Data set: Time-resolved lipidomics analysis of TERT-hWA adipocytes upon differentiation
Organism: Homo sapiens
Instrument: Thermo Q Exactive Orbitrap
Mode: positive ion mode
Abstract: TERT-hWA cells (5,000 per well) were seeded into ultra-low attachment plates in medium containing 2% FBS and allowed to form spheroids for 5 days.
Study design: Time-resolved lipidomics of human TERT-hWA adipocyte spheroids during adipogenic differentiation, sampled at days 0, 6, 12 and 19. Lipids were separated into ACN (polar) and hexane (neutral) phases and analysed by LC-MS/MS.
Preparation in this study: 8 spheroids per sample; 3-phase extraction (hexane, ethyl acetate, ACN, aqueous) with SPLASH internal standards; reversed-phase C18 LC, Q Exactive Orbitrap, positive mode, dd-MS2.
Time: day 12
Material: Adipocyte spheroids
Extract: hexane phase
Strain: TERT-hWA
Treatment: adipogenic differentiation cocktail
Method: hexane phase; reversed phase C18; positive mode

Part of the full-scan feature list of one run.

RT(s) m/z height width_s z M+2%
151 309.2042 5.5e4 19 - -
151 368.3163 4.0e4 14 - -
151 348.2746 3.3e4 19 - -
151 324.8084 2.5e4 94 - -
151 271.1534 2.0e4 11 - -
154 308.2221 1.3e5 11 - -
154 732.5476 8.0e4 14 - -
154 375.2507 7.5e4 16 - -
154 306.2641 7.1e4 16 - -
154 334.2952 6.6e4 30 - -
154 265.1802 6.4e4 22 - -
154 289.2375 6.3e4 11 - -
154 341.2666 5.4e4 14 - -
154 311.2212 5.3e4 11 - -
154 291.2319 4.4e4 14 - -
154 353.2683 4.3e4 19 - -
154 442.3371 2.3e4 14 - -
154 271.1695 1.6e4 49 - -
156 496.3850 1.9e5 14 - -
156 480.3536 8.3e4 255 - -
156 307.1904 4.4e4 27 - -
156 276.2617 2.8e4 19 - -
156 335.2791 2.3e4 16 - -
156 457.2778 2.0e4 35 - -
156 330.2280 2.0e4 27 - -
159 354.3005 2.6e5 16 1 -
159 360.2299 2.1e5 11 - -
159 326.2691 2.1e5 16 1 -
159 331.2244 1.6e5 19 - -
159 688.5212 1.1e5 16 1 -
159 352.2484 4.9e4 19 - -
159 702.5369 4.1e4 161 - -
159 560.4164 2.5e4 14 - -
159 286.8340 2.5e4 137 - -
159 570.4230 2.1e4 11 - -
159 406.8362 1.9e4 54 - -
159 329.3610 1.4e4 24 - -
159 283.8902 1.4e4 27 - -
162 644.4951 1.5e5 16 - -
162 486.3433 6.0e4 11 - -
162 516.3903 4.3e4 19 - -
162 311.2947 4.1e4 11 - -
162 285.2427 3.6e4 62 - -
162 482.3701 3.3e4 16 - -
162 526.3972 2.9e4 13 - -
162 301.2933 1.8e4 70 - -
165 452.3584 2.4e5 14 1 -
165 305.2465 3.6e4 22 - -
165 348.2901 3.5e4 16 - -
165 375.3217 2.8e4 29 - -
165 472.8269 2.1e4 107 - -
165 422.8091 2.0e4 51 - -
165 256.1909 1.5e4 16 - -
167 600.4688 2.2e5 16 1 -
167 294.8660 7.8e4 231 - -
167 658.5109 7.1e4 135 1 -
167 442.3169 6.9e4 13 - -
167 472.3641 5.7e4 19 - -
167 296.8628 2.7e4 126 - -
167 470.3500 2.5e4 27 - -
167 302.2691 2.2e4 38 - -
167 436.7976 1.6e4 30 - -
167 309.2418 1.6e4 13 - -
170 556.4426 3.2e5 16 1 -
170 408.3324 2.7e5 13 1 -
170 428.3376 5.0e4 27 - -
170 438.3435 4.1e4 16 - -
170 380.1987 2.2e4 64 - -
170 372.3111 1.6e4 19 - -
173 408.2303 2.7e5 127 - -
173 436.3638 4.8e4 13 - -
173 378.3006 3.3e4 21 - -
173 315.2318 2.8e4 16 - -
175 512.4165 4.4e5 16 1 -
175 388.2703 2.1e5 11 - -
175 648.4687 7.6e4 13 - -
175 398.2905 6.7e4 13 - -
175 412.3424 6.6e4 11 - -
175 384.3111 6.1e4 16 - -
175 321.2425 6.1e4 11 - -
175 426.3224 3.7e4 11 - -
178 510.4006 5.5e4 11 - -
178 373.0697 2.6e4 113 - -
178 300.2781 2.0e4 19 - -
178 350.2906 2.0e4 11 - -
178 378.8387 1.9e4 105 - -
178 406.8358 1.7e4 27 - -
181 364.3058 2.7e5 13 1 -
181 430.3168 1.8e5 8 - -
181 402.2855 1.1e5 8 - -
181 392.3373 8.1e4 13 - -
181 571.4615 6.6e4 175 - -
181 544.3853 5.9e4 13 - -
181 283.1756 1.9e4 51 - -
183 414.3219 3.6e5 13 1 -
183 508.1892 1.8e5 24 1 24
183 604.4426 1.6e5 13 1 -
183 323.2217 1.0e5 11 - -
183 480.1578 1.0e5 24 1 24
183 386.2905 9.8e4 13 - -
183 463.1313 8.3e4 24 1 22
183 287.1545 3.6e4 177 - -
183 344.3162 3.4e4 118 - -
186 306.2429 1.1e5 11 - -
186 466.3746 7.8e4 11 - -
186 500.3590 6.2e4 13 - -
186 565.3540 2.1e4 29 - -
186 485.1131 1.8e4 16 - -
186 371.1016 1.6e4 11 - -
189 560.4165 2.7e5 13 1 -
189 303.2320 4.2e4 29 - -
189 307.8571 3.4e4 153 - -
189 300.1810 1.6e4 40 - -
191 329.2452 1.6e5 16 1 -
191 363.3107 1.2e5 13 - -
191 320.2798 1.2e5 13 - -
191 289.2527 9.7e4 11 - -
191 336.2902 9.3e4 19 - -
191 348.3111 8.2e4 13 - -
191 530.3694 7.6e4 11 - -
191 303.2532 3.5e4 13 - -
191 332.2434 2.4e4 32 - -
191 295.2632 2.3e4 40 - -
191 432.8380 1.8e4 46 - -
191 292.1503 1.7e4 43 - -
191 378.3366 1.7e4 27 - -
194 334.3318 3.8e5 56 1 -
194 306.3006 3.2e5 51 1 -
194 273.2212 5.3e4 35 - -
194 313.2138 5.2e4 19 - -
194 414.8682 4.6e4 290 - -
194 342.3370 3.1e4 56 - -
194 396.3113 2.4e4 11 - -
194 460.7837 1.9e4 16 - -
197 516.3904 3.5e5 13 1 -
197 289.2740 2.6e5 51 1 -
197 319.2846 2.4e5 16 1 -
197 365.3460 8.8e4 16 - -
197 456.3326 8.7e4 13 - -
197 422.3481 7.9e4 13 - -
197 358.2955 6.8e4 11 - -
197 313.2374 4.5e4 19 - -
197 341.2669 2.9e4 16 - -
197 298.2375 2.4e4 45 - -
199 253.1800 7.7e4 32 - -
199 352.3214 4.6e4 24 - -
199 432.3691 3.9e4 29 - -
199 494.8301 2.6e4 80 - -
202 536.8037 2.7e4 67 - -
202 352.2334 2.7e4 115 - -
202 311.9294 2.3e4 35 - -
202 401.4106 2.3e4 86 - -
202 368.2651 1.9e4 45 - -
202 280.2484 1.9e4 70 - -
202 307.2629 1.9e4 16 - -
205 292.2849 3.8e5 19 1 -
205 418.3169 1.2e5 13 1 -
205 311.2561 1.0e5 54 - -
205 390.2854 8.8e4 8 - -
205 412.3063 7.9e4 13 - -
205 356.3163 4.8e4 32 - -
205 298.2451 2.1e4 16 - -
207 472.3641 3.9e5 11 1 -
207 420.3327 2.4e5 11 - -
207 304.8946 1.1e5 349 - -
207 448.3641 1.0e5 8 - -
207 378.3218 9.7e4 14 - -
207 500.3954 6.6e4 11 - -
207 254.2482 4.2e4 11 - -
207 406.3528 2.4e4 24 - -
207 291.1955 2.4e4 11 - -
207 447.9048 2.1e4 40 - -
207 566.8151 2.1e4 38 - -
207 267.2321 2.0e4 35 - -
207 365.8158 1.9e4 115 - -
207 318.2429 1.8e4 62 - -
207 306.2641 1.6e4 13 - -
210 492.3328 7.7e4 11 - -
210 446.3484 7.3e4 11 - -
210 259.2057 4.8e4 293 - -
213 452.3375 7.6e4 177 1 -
213 682.3641 6.8e4 70 - -
213 655.3360 2.3e4 16 - -
213 299.3505 2.2e4 75 - -
213 390.7992 2.2e4 24 - -
213 354.8219 2.0e4 24 - -
213 418.8098 1.9e4 89 - -
213 291.8718 1.8e4 46 - -
213 283.2260 1.8e4 40 - -
215 332.2798 3.2e5 11 - -
215 337.2352 2.0e5 11 - -
215 333.3002 1.2e5 27 - -
215 411.1725 5.8e4 62 - -
215 346.2955 2.2e4 113 - -
215 372.3477 2.1e4 54 - -
215 604.7911 2.1e4 22 - -
215 359.8594 2.0e4 35 - -
215 336.2382 1.9e4 78 - -
215 436.3638 1.9e4 16 - -
215 348.1404 1.6e4 19 - -
215 292.1506 1.6e4 16 - -
218 428.3378 3.5e5 13 1 -
218 380.2800 2.7e5 11 1 -
218 335.2219 2.0e5 13 - -
218 456.2304 1.1e5 118 1 -
218 357.2041 7.8e4 11 - -
218 456.3690 7.6e4 13 - -
218 368.2800 5.3e4 19 - -
218 396.3115 4.2e4 11 - -
218 261.1099 2.2e4 38 - -
218 389.2689 2.1e4 11 - -
221 450.3218 6.4e4 140 - -
221 362.3268 3.1e4 16 - -
221 297.2792 3.0e4 59 - -
221 683.3674 2.5e4 54 - -
221 336.1289 2.4e4 78 - -
221 347.3159 2.3e4 27 - -
221 422.8094 2.0e4 11 - -
221 317.1153 2.0e4 83 - -
221 303.2724 1.9e4 11 - -
221 304.2124 1.8e4 13 - -
221 321.2061 1.6e4 24 - -
223 476.3173 1.0e5 11 - -
223 422.3847 8.2e4 156 1 -
223 498.8276 3.0e4 107 - -
226 287.2006 1.8e4 22 - -
229 377.3265 4.2e4 183 - -
229 716.5525 4.1e4 11 - -
229 285.2215 2.5e4 32 - -
229 460.7834 2.2e4 22 - -
231 672.5259 1.0e5 16 1 -
231 654.3328 5.4e4 62 - -
231 285.3348 4.0e4 140 - -
231 293.1732 2.7e4 22 - -
231 304.3002 2.7e4 199 - -
231 488.7987 2.4e4 166 - -
231 283.1502 2.1e4 22 - -
234 477.2433 3.6e5 8 - -
234 446.3476 3.5e5 11 1 -
234 488.3954 3.1e5 8 - -
234 384.3113 2.9e5 11 - -
234 474.3786 2.4e5 8 - -
234 474.3428 1.8e5 8 - -
234 412.3428 1.1e5 11 - -
234 372.8822 8.4e4 204 - -
234 387.2736 7.8e4 11 - -
234 282.8350 7.7e4 204 - -
234 290.2844 7.3e4 11 - -
234 430.8411 6.9e4 140 - -
234 314.3057 6.3e4 57 - -
234 475.3747 6.1e4 11 - -
234 462.1462 6.1e4 14 - -
234 398.3998 5.1e4 30 - -
234 324.2742 4.9e4 21 - -
234 283.1757 3.8e4 46 - -
237 404.3235 3.3e5 11 - -
237 432.3570 2.3e5 11 - -
237 270.2793 2.1e5 13 - -
237 378.3581 1.5e5 150 1 -
237 535.4013 1.0e5 13 - -
237 628.5001 1.0e5 19 1 -
237 356.9098 8.0e4 336 - -
237 440.8698 7.5e4 244 - -
237 351.3303 7.3e4 169 - -
237 429.2619 7.0e4 19 - -
237 332.3314 6.6e4 102 - -
237 432.2840 6.5e4 11 - -
237 275.2372 5.3e4 19 - -
237 346.8805 5.1e4 280 - -
237 579.4274 5.1e4 56 - -
237 498.2775 5.0e4 97 - -
237 415.1866 4.9e4 510 - -
237 615.4876 4.6e4 196 - -
237 364.8105 4.6e4 261 - -
237 422.2903 4.5e4 253 - -
237 362.8660 4.2e4 169 - -
237 257.0999 4.2e4 14 - -
237 420.8120 4.1e4 199 - -
237 406.7846 3.8e4 252 - -
237 328.2848 3.4e4 113 - -
237 295.9569 3.3e4 215 - -
237 332.2068 3.2e4 135 - -
240 288.9222 1.5e5 333 - -
240 362.8533 5.9e4 225 - -
240 492.8847 3.5e4 158 - -
240 261.2216 3.0e4 196 - -
240 484.8010 2.9e4 148 - -
240 404.8393 2.5e4 193 - -
240 408.7810 2.4e4 191 - -
240 329.3611 2.3e4 62 - -
242 584.4739 1.9e5 22 1 -
242 357.2429 1.4e5 16 - -
242 450.3798 3.0e4 67 - -
245 452.3579 2.7e4 16 - -
245 457.2338 2.4e4 22 - -
245 550.8437 2.3e4 30 - -
248 540.4476 2.6e5 24 1 -
248 394.2960 7.2e4 16 - -
248 356.3526 6.1e4 126 - -
248 349.2374 5.1e4 14 - -
248 369.3845 3.6e4 13 - -
248 508.1893 3.0e4 73 - -
248 422.3475 2.7e4 13 - -
248 290.1349 2.4e4 22 - -
248 274.1649 2.1e4 19 - -
248 368.2646 1.9e4 32 - -
248 320.2070 1.9e4 30 - -
250 554.1767 3.1e5 19 1 36
250 582.2079 1.4e5 22 1 32
250 430.2352 1.3e5 14 1 -
250 405.1830 1.2e5 14 - -
250 440.3164 4.8e4 13 - -
250 454.3308 3.5e4 19 - -
250 304.2122 2.4e4 30 - -
250 285.2428 2.2e4 38 - -
250 432.8382 2.1e4 16 - -
253 496.4214 3.7e5 24 1 -
253 623.4534 3.2e4 32 - -
253 566.8148 2.6e4 14 - -
253 336.2383 1.8e4 19 - -
253 282.1914 1.8e4 14 - -
256 601.4405 3.2e4 32 - -
256 344.3163 2.9e4 51 - -
256 299.3504 2.5e4 16 - -
259 358.3318 2.4e5 19 1 -
259 341.2477 2.2e5 11 - -
259 330.3004 1.3e5 16 - -
259 335.2558 5.9e4 22 - -
259 557.4142 5.1e4 121 - -
259 295.2633 4.8e4 19 - -
259 498.8281 3.6e4 143 - -
259 363.3106 1.8e4 11 - -
261 452.3951 4.3e5 35 1 -
261 401.3054 1.6e5 8 - -
261 370.3685 4.2e4 108 - -
264 486.3589 5.2e4 16 - -
264 372.3473 3.2e4 78 - -
264 257.2672 2.4e4 38 - -
267 288.2324 1.2e5 11 - -
267 391.3417 5.1e4 19 - -
267 352.2333 2.7e4 32 - -
269 504.3245 3.6e5 8 - -
269 459.2665 2.4e5 8 1 -
269 355.2271 2.2e5 11 - -
269 476.2933 1.7e5 8 - -
269 282.2795 1.1e5 13 - -
269 491.3745 6.2e4 67 - -
269 535.9025 3.2e4 80 - -
269 505.3502 2.9e4 13 - -
269 579.9286 2.7e4 21 - -
269 269.1748 2.6e4 54 - -
269 390.7991 2.2e4 27 - -
269 283.2260 2.0e4 21 - -
272 425.3056 2.5e5 8 - -
272 256.2637 1.3e5 75 - -
272 470.3641 1.2e5 11 - -
272 371.1017 4.1e4 19 - -
272 304.2929 3.7e4 16 - -
272 557.9158 3.0e4 32 - -
272 337.3142 2.7e4 40 - -
272 560.8722 2.1e4 45 - -
275 315.0453 2.4e5 11 - -
275 317.0425 1.7e5 11 - -
275 392.3738 1.6e5 24 1 -
275 347.3160 9.3e4 16 - -
275 424.8975 5.5e4 363 - -
275 436.3673 2.7e4 13 - -
275 280.8905 2.6e4 40 - -
275 332.2434 1.9e4 21 - -
275 265.1804 1.9e4 19 - -
277 393.2895 1.5e5 43 - -
277 385.2354 5.6e4 81 - -
277 480.3896 2.7e4 19 - -
277 293.1733 2.1e4 48 - -
277 573.8505 2.0e4 32 - -
280 408.3109 1.3e5 86 1 -
280 513.3880 6.7e4 62 2 -
280 491.8761 4.3e4 24 - -
280 385.3510 3.1e4 83 - -
280 315.2320 2.9e4 11 - -
280 288.2536 2.8e4 51 - -
280 515.8920 2.5e4 48 - -
280 264.9286 2.5e4 83 - -
283 348.3475 2.1e5 29 1 -
283 303.2897 1.8e5 27 - -
283 429.4057 1.4e5 105 1 -
283 325.2715 5.2e4 32 - -
283 469.3621 5.1e4 59 - -
283 321.3197 4.8e4 40 - -
283 629.3707 1.9e4 32 - -
285 352.2403 3.6e5 11 - -
285 353.2481 3.5e5 11 1 -
285 374.2220 3.3e5 13 1 -
285 390.1960 2.0e5 13 1 -
285 415.2492 8.2e4 13 - -
285 342.3370 3.1e4 51 - -
285 392.7959 2.9e4 182 - -
285 422.3035 2.8e4 13 - -
285 788.5363 2.6e4 21 - -
285 325.3104 2.6e4 59 - -
